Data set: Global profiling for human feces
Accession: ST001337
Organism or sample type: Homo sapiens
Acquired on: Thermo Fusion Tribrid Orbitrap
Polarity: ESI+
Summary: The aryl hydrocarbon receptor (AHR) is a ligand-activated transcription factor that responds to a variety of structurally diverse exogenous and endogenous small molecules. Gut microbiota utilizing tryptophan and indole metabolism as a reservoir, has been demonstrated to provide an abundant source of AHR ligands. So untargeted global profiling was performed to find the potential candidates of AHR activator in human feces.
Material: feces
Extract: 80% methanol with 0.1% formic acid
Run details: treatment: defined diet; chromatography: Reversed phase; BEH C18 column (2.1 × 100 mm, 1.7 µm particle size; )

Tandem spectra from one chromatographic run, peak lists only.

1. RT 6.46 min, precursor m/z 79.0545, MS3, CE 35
77.039;1000 | 79.054;523 | 51.023;290 | 68.315;87 | 77.202;83

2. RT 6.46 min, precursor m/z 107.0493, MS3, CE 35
107.049;1000 | 95.049;421 | 77.039;387 | 79.054;163 | 105.045;73 | 55.018;62

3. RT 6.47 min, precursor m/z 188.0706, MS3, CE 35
118.066;1000 | 146.060;733 | 178.275;420 | 143.073;210 | 144.081;208 | 148.179;136 | 170.061;117

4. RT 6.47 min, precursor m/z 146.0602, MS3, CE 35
118.065;1000 | 91.055;322 | 117.058;57 | 146.060;53 | 65.164;33 | 83.878;29

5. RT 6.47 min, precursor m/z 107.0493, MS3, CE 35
107.049;1000 | 95.049;421 | 77.039;347 | 79.054;131 | 105.046;69 | 55.019;68 | 66.351;57 | 50.291;55

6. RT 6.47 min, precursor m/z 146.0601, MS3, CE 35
118.065;1000 | 91.055;452 | 84.670;74 | 54.693;70 | 78.022;68

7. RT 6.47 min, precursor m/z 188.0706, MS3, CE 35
118.066;1000 | 52.106;778 | 66.418;693

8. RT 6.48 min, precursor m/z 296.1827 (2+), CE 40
89.060;1000 | 73.029;754 | 133.086;190 | 58.042;160 | 87.044;108 | 178.290;85 | 178.270;72 | 80.055;63 | 102.068;45 | 71.050;45

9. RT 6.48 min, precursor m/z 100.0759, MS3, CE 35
100.076;1000 | 56.049;433 | 82.065;73 | 81.446;66

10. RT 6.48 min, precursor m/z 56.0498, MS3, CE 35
56.050;1000 | 50.165;219 | 51.661;203 | 54.043;200

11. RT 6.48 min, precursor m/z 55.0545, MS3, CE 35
51.109;1000 | 51.579;968

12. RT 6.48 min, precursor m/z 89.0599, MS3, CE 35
75.326;1000 | 81.971;953 | 53.064;949 | 52.017;896 | 58.634;886 | 73.650;880 | 65.972;872 | 86.738;849 | 72.963;831 | 83.678;803
